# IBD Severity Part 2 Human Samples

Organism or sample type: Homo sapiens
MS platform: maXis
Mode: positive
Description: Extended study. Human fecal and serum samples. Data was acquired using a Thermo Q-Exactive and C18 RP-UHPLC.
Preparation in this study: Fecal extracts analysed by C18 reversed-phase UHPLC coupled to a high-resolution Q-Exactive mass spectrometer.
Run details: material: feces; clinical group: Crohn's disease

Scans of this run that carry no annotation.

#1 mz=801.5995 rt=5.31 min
(107.0852,11) (153.0908,15) (163.1114,12) (179.1059,13) (355.2622,48) (356.2703,10) (362.1144,25) (373.2708,24) (374.2752,9) (541.2173,9) (692.2987,10) (734.3138,19) (735.3122,14) (752.3172,100) (753.3169,44) (754.3223,13) (766.3329,14) (767.3334,10) (770.3281,16) (771.3314,13) (784.3433,39) (785.3478,24)

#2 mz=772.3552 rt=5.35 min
(95.0838,13) (107.0841,9) (123.0810,17) (151.0761,34) (153.0910,13) (161.0945,11) (163.1121,39) (173.0967,11) (175.1102,10) (179.1073,13) (185.1325,9) (191.1045,12) (209.1145,13) (219.1377,16) (231.1354,9) (315.2002,11) (362.1133,32) (363.1151,10) (694.3148,8) (754.3394,100) (755.3382,59) (756.3431,20)

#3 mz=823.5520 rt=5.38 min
(357.2778,27) (358.2892,5) (369.0833,3) (413.2376,14) (414.2432,4) (431.2511,47) (432.2577,13) (449.2574,52) (450.2597,15) (467.2678,100) (468.2717,22) (469.2696,8) (732.2838,4) (764.3141,8) (765.3277,4) (787.5136,7) (792.3179,15) (793.3015,5) (794.3101,4) (805.5267,15) (806.5317,12) (807.5274,5)

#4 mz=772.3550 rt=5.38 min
(95.0851,10) (107.0840,18) (123.0804,6) (147.1153,10) (151.0744,31) (153.0935,12) (161.1314,9) (163.1105,24) (175.1109,7) (191.1067,15) (195.1349,8) (333.2078,7) (339.2658,13) (357.2777,100) (358.2807,92) (359.2896,13) (362.1140,8) (635.2205,7) (737.3277,7) (754.3343,53) (755.3395,33) (772.3448,45)

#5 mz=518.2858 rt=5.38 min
(180.1003,3) (395.2285,25) (396.2302,10) (413.2369,53) (414.2406,11) (415.2502,3) (431.2467,100) (432.2506,26) (433.2527,10) (449.2580,72) (450.2646,13) (451.2674,3) (454.2663,2) (467.2675,92) (468.2711,23) (469.2776,6) (471.2615,2) (485.2817,3)

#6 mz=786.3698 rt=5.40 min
(123.0794,7) (151.0763,14) (155.1068,4) (189.1631,3) (191.1062,6) (195.1397,4) (203.1423,5) (213.1282,7) (231.1380,18) (249.1483,5) (339.2683,6) (357.2796,100) (358.2828,16) (359.2836,5) (694.3145,4) (736.3256,15) (737.3235,7) (754.3358,45) (755.3439,25) (756.3438,9) (772.3514,4) (786.3599,5)

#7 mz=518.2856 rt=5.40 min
(395.2262,28) (396.2317,6) (413.2349,40) (414.2401,11) (431.2465,66) (432.2501,16) (433.2479,4) (449.2576,63) (450.2609,16) (467.2674,100) (468.2727,17) (469.2758,3) (475.3419,2) (477.2562,3)

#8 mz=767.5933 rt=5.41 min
(216.1789,5) (221.1551,9) (229.1873,5) (275.2017,8) (339.2644,9) (357.2796,100) (358.2827,22) (359.2834,12) (476.1986,6) (658.2756,5) (754.3301,14) (755.3369,5)

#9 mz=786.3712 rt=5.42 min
(95.0848,17) (109.0644,15) (109.1018,11) (123.0790,29) (137.0957,17) (147.1135,14) (151.0747,58) (175.1110,17) (185.1339,14) (191.1061,33) (193.1219,13) (203.1443,18) (221.1537,14) (231.1378,61) (232.1388,17) (357.2794,73) (358.2831,16) (736.3153,25) (737.3272,18) (754.3315,100) (755.3365,51) (756.3451,21)

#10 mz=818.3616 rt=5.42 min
(333.0862,18) (334.0924,20) (335.1034,12) (346.0933,22) (347.1004,38) (361.1042,15) (362.1125,38) (376.0947,15) (377.0986,58) (378.1032,19) (454.1393,27) (455.1487,81) (456.1540,22) (483.1764,12) (499.1722,12) (500.1785,17) (726.3403,15) (753.3260,10) (785.3526,100) (786.3606,42) (787.3555,18) (818.3594,17)

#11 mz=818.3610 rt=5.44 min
(333.0867,29) (334.0914,22) (335.1002,26) (346.0936,24) (347.1032,42) (348.1078,26) (361.1034,27) (362.1136,65) (363.1166,17) (376.0947,28) (377.1015,56) (378.1033,25) (454.1393,27) (455.1477,86) (456.1535,36) (484.1885,12) (500.1820,22) (726.3351,20) (753.3192,16) (785.3508,100) (786.3573,52) (818.3519,23)

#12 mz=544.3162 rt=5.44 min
(103.0380,4) (142.9387,10) (144.9352,4) (159.1134,6) (162.1118,100) (163.1165,9) (236.0908,3) (238.1680,4) (241.1999,3) (280.2125,4) (319.2376,3) (337.2517,12) (338.2556,4) (357.1821,3) (358.1884,7) (416.1945,7) (417.2039,6) (418.2076,4) (476.6851,3) (485.2382,6) (490.2985,12) (491.2931,5)

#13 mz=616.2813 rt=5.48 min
(161.1332,36) (213.9702,51) (222.8820,28) (286.1241,22) (289.1558,24) (299.1401,46) (327.1349,21) (354.9359,24) (395.2252,65) (413.2339,92) (413.9720,36) (414.2349,44) (431.2435,21) (477.9961,37) (492.2142,30) (493.1924,59) (511.2008,100) (512.2076,39) (540.0034,95) (558.0150,76) (573.2684,21) (583.2524,25)

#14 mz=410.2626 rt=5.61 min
(81.0697,6) (109.1006,5) (151.1110,6) (159.1200,6) (161.1311,8) (199.1450,8) (215.1444,6) (237.1660,7) (241.1682,8) (247.1759,8) (309.2592,7) (337.2522,42) (338.2510,14) (349.2701,13) (350.2712,6) (355.2625,100) (356.2641,27) (357.2705,13) (358.2867,5) (373.2717,35) (374.2730,5) (392.2579,6)

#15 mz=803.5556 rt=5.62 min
(355.2614,4) (356.2681,2) (357.2814,9) (358.2803,4) (361.0837,8) (362.0800,2) (362.1091,4) (373.2747,3) (374.2776,2) (391.2825,4) (413.2665,100) (414.2703,25) (415.2794,23) (416.2772,3) (431.2787,4) (447.2419,3) (770.3297,3)

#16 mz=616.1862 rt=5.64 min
(131.0701,16) (357.2891,25) (393.9755,17) (413.9866,12) (415.9691,14) (447.2440,15) (477.9814,21) (513.2338,14) (529.5406,14) (540.0109,100) (541.6537,13) (557.1663,66) (558.0161,62) (558.1625,34) (567.2208,13) (614.1742,30)

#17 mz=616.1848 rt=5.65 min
(288.9181,6) (404.8400,6) (413.9839,6) (473.0621,5) (475.9930,9) (521.2806,6) (540.0010,12) (557.1646,40) (558.1633,11) (567.2173,10) (614.1835,6) (616.1768,100)

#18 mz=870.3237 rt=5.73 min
(540.1428,35) (550.1297,47) (551.1332,17) (558.1555,23) (568.1444,52) (569.1457,17) (582.1588,22) (600.1635,29) (650.1763,17) (674.2179,30) (792.2772,63) (793.2874,34) (808.3403,39) (809.3492,17) (810.2974,22) (811.2916,14) (824.3088,52) (824.8065,15) (825.3061,23) (842.3188,100) (843.3216,39) (844.3289,14)

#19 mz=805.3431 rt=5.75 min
(151.0756,2) (362.1098,2) (550.1287,4) (568.1411,3) (662.2832,2) (674.2195,2) (732.2614,2) (733.2614,2) (748.3226,6) (749.3267,3) (754.3343,46) (755.3386,26) (756.3395,8) (776.3177,18) (777.3190,6) (786.3611,40) (787.3649,20) (788.3712,6) (792.2822,27) (793.2860,12) (794.2892,3) (805.3338,100)

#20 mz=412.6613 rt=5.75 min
(95.0853,27) (123.0799,26) (209.0476,17) (227.0526,32) (249.0804,19) (261.0662,17) (267.0894,18) (270.0724,28) (271.0793,27) (276.0706,39) (277.0671,20) (279.0768,100) (280.0823,40) (285.0763,94) (286.0819,25) (294.0803,33) (305.0896,16) (338.1152,17) (361.1048,17) (362.1145,65) (367.1332,38) (397.1462,16)

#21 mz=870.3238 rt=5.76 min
(540.1442,24) (550.1312,39) (551.1353,18) (558.1566,15) (568.1409,38) (569.1408,17) (578.1637,12) (582.1546,24) (650.1821,22) (651.1810,15) (674.2156,29) (675.2249,15) (732.2630,25) (792.2791,68) (793.2865,25) (810.2841,12) (811.2909,11) (824.3051,47) (825.3122,27) (842.3156,100) (843.3209,65) (844.3338,20)

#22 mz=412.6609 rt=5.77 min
(95.0852,29) (123.0792,14) (227.0507,23) (228.0499,12) (267.0841,20) (270.0725,18) (271.0792,30) (276.0709,32) (277.0669,17) (279.0769,88) (280.0819,30) (285.0764,100) (286.0827,19) (294.0797,30) (305.0922,12) (331.1250,14) (358.1275,12) (361.1053,19) (362.1134,47) (363.1190,13) (367.1342,38) (397.1455,18)

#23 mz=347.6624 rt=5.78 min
(67.0533,20) (79.0546,24) (81.0683,17) (91.0536,73) (93.0679,23) (95.0847,70) (105.0701,54) (107.0857,70) (108.0877,18) (109.0661,45) (109.1010,100) (119.0857,64) (121.0640,34) (122.0732,21) (123.0802,99) (123.1168,32) (133.0993,35) (137.0965,67) (161.0959,97) (174.0543,23) (219.0860,18) (346.0922,17)

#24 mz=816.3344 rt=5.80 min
(455.1495,4) (566.0974,6) (568.1319,4) (674.2175,5) (732.2643,4) (754.3332,15) (755.3436,10) (785.3470,10) (786.3549,15) (787.3514,8) (788.3696,5) (792.2803,15) (793.2896,11) (808.2535,4) (808.3432,100) (809.3465,46) (810.2881,7) (810.3475,17) (811.3517,6) (812.3535,19) (813.3499,8) (816.3312,14)

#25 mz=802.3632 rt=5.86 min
(99.9896,24) (151.0715,22) (163.1105,20) (361.0815,64) (362.0841,44) (362.1199,51) (437.2015,19) (506.1761,22) (551.1370,27) (568.1344,78) (569.1427,25) (722.3184,34) (748.3185,59) (749.3207,27) (752.3292,27) (754.3284,100) (768.3519,23) (770.3250,34) (776.3141,93) (792.2683,36) (793.2848,28) (802.3657,21)

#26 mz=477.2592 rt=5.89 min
(395.2246,12) (396.2307,3) (413.2383,15) (414.2359,5) (431.2471,71) (432.2517,18) (433.2513,5) (449.2577,100) (450.2616,30) (451.2696,4) (467.2681,17) (468.2551,4)

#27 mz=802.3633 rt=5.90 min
(339.2653,2) (355.2628,3) (357.2788,81) (358.2831,16) (361.0824,6) (375.2898,4) (397.1471,3) (415.2821,100) (416.2848,8) (431.2504,6) (433.2917,19) (449.2586,16) (467.2660,2) (748.3237,2) (776.3124,5) (787.5249,6) (788.5197,2)

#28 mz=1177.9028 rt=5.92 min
(357.2789,100) (358.2822,27) (359.2856,4) (375.2893,38) (376.2928,10) (393.3000,8) (394.3034,2) (749.5707,4) (750.5773,2) (767.5818,2) (785.5935,21) (786.5976,11) (787.5999,3)

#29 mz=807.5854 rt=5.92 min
(357.2788,36) (358.2828,11) (415.2823,100) (416.2853,29) (417.2884,4) (431.2466,3) (433.2923,22) (434.2957,6) (449.2579,7) (776.3138,3) (787.5189,4) (805.5294,7)

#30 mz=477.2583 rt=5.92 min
(395.2255,15) (396.2296,3) (413.2355,28) (414.2372,9) (415.2372,2) (431.2466,82) (432.2491,26) (433.2514,3) (449.2576,100) (450.2598,34) (451.2614,4) (467.2669,22) (468.2682,5)

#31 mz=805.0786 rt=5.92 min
(357.2789,47) (358.2824,12) (415.2823,100) (416.2856,22) (417.2883,2) (433.2924,25) (434.2938,4) (787.5200,4) (788.5199,2)

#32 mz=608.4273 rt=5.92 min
(201.1650,2) (275.2025,2) (339.2693,2) (355.2637,2) (357.2786,100) (358.2816,27) (359.2850,5) (415.2825,6) (431.2475,10) (432.2510,4) (449.2570,30) (450.2606,8) (467.2683,8)

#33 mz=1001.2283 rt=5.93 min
(357.2789,100) (358.2826,34) (415.2820,29) (590.4086,10) (609.3076,9) (611.4301,44) (611.9326,35) (612.4308,14) (777.5483,11) (778.0510,11) (786.5573,14) (787.0593,13) (787.5488,15) (795.5630,22) (796.0629,20) (796.5643,11) (804.5649,22) (805.0699,23) (805.5345,24) (806.0726,9) (806.5327,12) (807.5692,12)

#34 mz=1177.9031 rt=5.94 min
(357.2787,100) (358.2820,23) (359.2852,4) (375.2894,36) (376.2925,11) (393.2993,8) (394.3033,2) (749.5723,4) (750.5733,3) (767.5817,2) (785.5921,26) (786.5965,13) (787.6013,4)

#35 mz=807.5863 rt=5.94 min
(357.2784,29) (358.2822,9) (415.2817,100) (416.2845,28) (417.2874,4) (431.2484,2) (433.2922,21) (434.2951,5) (449.2587,5) (776.3187,3) (787.5213,3) (805.5309,4)

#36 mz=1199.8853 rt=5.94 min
(415.2829,39) (416.2841,11) (433.2929,11) (434.2927,2) (611.4284,7) (611.9324,6) (612.4285,2) (796.0645,3) (804.5668,5) (805.0667,5) (805.5697,3) (807.5750,100) (808.3412,69) (808.5770,52) (809.3453,31) (809.5818,13) (810.3513,8)

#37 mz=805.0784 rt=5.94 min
(357.2783,34) (358.2827,10) (415.2820,100) (416.2848,20) (417.2886,2) (433.2921,23) (434.2959,4) (769.3521,4) (787.5182,3) (801.3745,4) (802.3766,3)

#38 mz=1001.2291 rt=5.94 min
(357.2799,100) (358.2821,19) (415.2782,25) (590.4146,12) (590.9097,11) (608.8038,19) (609.2999,13) (611.4255,41) (611.9298,49) (612.4304,16) (778.0580,12) (778.5545,11) (786.5552,17) (787.0605,14) (795.5610,18) (796.0587,23) (796.5643,13) (804.5629,30) (805.0663,38) (805.5626,28) (806.5392,14) (807.5712,11)

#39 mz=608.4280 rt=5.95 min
(181.1209,2) (195.1376,3) (221.1549,3) (275.1956,3) (357.2785,100) (358.2815,29) (359.2834,4) (397.1428,4) (413.2390,2) (415.2820,6) (431.2481,13) (432.2507,4) (433.2896,3) (449.2567,37) (450.2603,11) (467.2700,7) (468.2710,3)

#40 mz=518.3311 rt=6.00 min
(86.0956,10) (104.1073,33) (109.0995,5) (124.0427,3) (124.9989,6) (184.0734,100) (185.0759,7) (186.0780,4) (258.1145,4) (264.2677,5) (312.9053,3) (335.2563,5) (413.2250,5) (431.2508,18) (432.2442,3) (447.2457,5) (449.2598,24) (450.2637,15) (468.2672,5) (475.3068,6) (493.3212,3) (518.3264,8)

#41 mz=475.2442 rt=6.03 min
(93.0685,3) (159.1150,3) (185.0200,2) (233.0982,2) (411.2237,4) (413.2368,5) (429.2317,37) (430.2354,10) (431.2431,15) (447.2418,100) (448.2446,36) (449.2581,20) (450.2563,5) (467.2663,4)

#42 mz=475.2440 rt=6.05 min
(223.0072,3) (413.2312,5) (429.2344,28) (430.2364,11) (431.2537,6) (447.2426,100) (448.2461,25) (449.2577,11) (450.2502,3) (465.2588,3) (467.2531,3) (473.3308,11)

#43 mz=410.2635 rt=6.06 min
(109.0242,49) (145.1026,62) (185.1335,62) (355.2660,73) (362.0880,100)

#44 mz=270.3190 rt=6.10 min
(85.1027,3) (102.1276,20) (105.0682,3) (112.9900,3) (114.1269,9) (123.0409,3) (144.9297,3) (184.2035,11) (186.2222,63) (187.2244,4) (270.3151,100)

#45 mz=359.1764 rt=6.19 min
(81.0695,21) (98.9733,17) (131.0009,89) (147.0295,24) (149.0105,57) (156.0364,90) (158.9968,22) (167.0218,31) (170.9961,22) (191.0211,29) (197.1169,18) (203.0215,29) (217.0370,24) (219.0509,24) (228.0568,35) (233.0315,21) (278.1457,100) (293.0530,86) (311.0649,71) (319.1964,25) (337.2040,51) (359.1713,91)

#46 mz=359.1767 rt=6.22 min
(67.0531,10) (81.0683,19) (95.0844,34) (131.0014,44) (147.0298,10) (149.0131,34) (156.0338,45) (158.9960,21) (177.0070,16) (191.0209,38) (201.0082,13) (203.0189,16) (217.0386,11) (219.0201,12) (228.0574,33) (233.0322,13) (237.0593,12) (278.1457,100) (293.0529,66) (311.0641,63) (337.2056,34) (359.1724,46)

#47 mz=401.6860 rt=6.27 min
(95.0872,3) (123.0794,6) (151.0739,12) (161.0966,3) (163.1113,6) (361.0824,27) (362.0891,100) (363.0922,23) (364.0987,4) (379.0928,4)

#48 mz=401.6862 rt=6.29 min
(93.0710,2) (95.0860,5) (107.0841,4) (109.0652,3) (121.0644,3) (123.0804,8) (145.1010,4) (151.0751,8) (163.1111,5) (173.0973,3) (191.1082,2) (333.0856,2) (361.0824,26) (362.0893,100) (363.0934,29) (364.0982,5) (379.0884,3) (383.3298,2)

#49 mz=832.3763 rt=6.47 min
(95.0859,9) (123.0811,8) (151.0739,9) (359.0688,12) (361.0809,10) (365.1148,19) (391.0911,11) (408.1192,38) (409.1036,25) (410.1206,7) (617.2404,16) (618.2829,7) (678.2733,13) (708.2846,8) (740.3198,100) (741.3212,40) (742.3226,10) (768.2917,9) (783.3458,8) (800.3411,68) (801.3472,39) (802.3523,15)

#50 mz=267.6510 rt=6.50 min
(71.0870,12) (86.0970,25) (98.9825,10) (104.1065,59) (112.9889,35) (118.9213,15) (125.0003,14) (136.9287,22) (154.9405,10) (162.9479,17) (172.9530,17) (180.9570,40) (181.0259,11) (184.0710,100) (192.9560,25) (198.9656,28) (240.0944,10)

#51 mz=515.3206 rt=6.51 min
(86.0975,8) (104.1064,45) (146.9812,7) (313.2751,7) (415.2343,3) (459.2475,100) (460.2527,17) (478.2682,2) (478.3315,3) (485.7769,2)

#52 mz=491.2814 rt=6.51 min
(86.0950,8) (104.1059,37) (124.9990,13) (166.0618,5) (184.0726,100) (313.2726,4) (478.3289,4)

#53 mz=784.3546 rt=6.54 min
(123.0789,15) (151.0749,31) (163.1130,14) (345.0863,38) (347.1028,58) (348.1089,16) (362.1149,21) (482.1693,17) (512.1775,13) (540.2186,11) (692.3038,15) (725.3285,17) (734.3049,24) (735.3132,12) (736.3147,11) (752.3204,47) (753.3217,28) (754.3353,80) (755.3392,20) (766.3384,24) (767.3405,18) (784.3439,100)

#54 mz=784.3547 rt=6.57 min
(95.0855,13) (123.0806,14) (151.0748,34) (163.1123,17) (345.0852,33) (346.0938,13) (347.1027,60) (348.1054,17) (362.1172,15) (454.1437,15) (482.1696,14) (512.1858,14) (725.3314,31) (726.3351,12) (734.3095,24) (735.3093,14) (752.3167,42) (753.3260,29) (754.3330,52) (755.3403,19) (766.3309,20) (784.3464,100)

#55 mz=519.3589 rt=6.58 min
(86.0969,8) (97.0984,6) (104.1053,12) (121.1000,7) (124.9976,9) (145.0504,5) (146.9867,5) (152.1165,5) (184.0726,100) (195.0000,7) (266.2522,9) (313.2671,9) (331.8677,6) (339.2863,14) (346.6806,6) (415.2228,7) (459.2439,20) (460.2433,6) (490.3032,5)

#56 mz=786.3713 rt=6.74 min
(95.0828,9) (107.0833,13) (123.0798,17) (145.0989,9) (151.0746,52) (153.0907,11) (163.1110,22) (179.1049,15) (191.1041,21) (193.1240,8) (209.1167,10) (219.1358,11) (279.1756,12) (315.1975,12) (362.1100,22) (363.1145,9) (512.1766,10) (736.3297,9) (754.3346,100) (755.3361,49) (756.3443,11) (784.3532,12)

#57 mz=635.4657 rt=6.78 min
(225.0793,2) (243.0891,3) (261.0979,3) (262.0988,2) (319.1927,4) (337.2040,48) (338.2072,12) (355.2151,100) (356.2199,21) (357.2215,3) (373.2279,8) (374.2317,4) (635.4581,5)

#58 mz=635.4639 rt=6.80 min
(211.0845,2) (243.0932,5) (261.1032,8) (319.1960,8) (336.0967,2) (337.2067,68) (338.2059,11) (339.2084,4) (355.2159,100) (356.2194,24) (357.2200,2) (359.2055,3) (373.2276,14) (538.2805,3)

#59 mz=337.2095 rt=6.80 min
(97.9667,5) (143.0263,4) (151.0060,4) (181.0468,4) (189.0410,7) (225.0900,8) (231.0938,5) (243.0918,10) (253.1127,9) (261.1035,8) (281.1382,6) (319.1932,36) (320.1970,10) (337.2051,100)

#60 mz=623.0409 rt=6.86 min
(289.9440,7) (331.9527,8) (351.9581,7) (353.9549,4) (393.9695,17) (411.9857,5) (413.9794,12) (415.9731,14) (455.9882,20) (475.9909,18) (477.9901,36) (540.0059,100) (541.0114,9) (558.0165,31)

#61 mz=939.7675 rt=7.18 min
(323.2544,4) (345.2358,6) (357.2294,10) (375.2350,2) (639.4875,100) (640.4892,57) (641.4973,11) (642.4931,3)

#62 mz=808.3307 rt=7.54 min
(151.0752,16) (179.1063,7) (297.1819,8) (512.1887,11) (570.2291,8) (614.1361,10) (615.1404,7) (624.7676,7) (694.3120,28) (695.3268,10) (736.3306,10) (738.2279,24) (739.2385,18) (754.3348,100) (755.3401,59) (756.3445,23) (757.2390,7) (757.3470,8) (798.2512,61) (799.2505,32) (800.2621,9) (801.2661,7)

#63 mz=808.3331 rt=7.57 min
(512.1896,9) (602.1344,7) (616.1356,8) (655.2302,9) (674.1605,8) (694.3102,34) (695.3193,18) (708.2142,10) (736.3310,10) (737.2347,13) (738.2303,22) (739.2236,18) (740.2449,12) (754.3314,100) (755.3405,50) (756.2396,7) (756.3483,12) (797.2613,17) (798.2518,71) (799.2526,29) (800.2589,16) (808.3448,17)
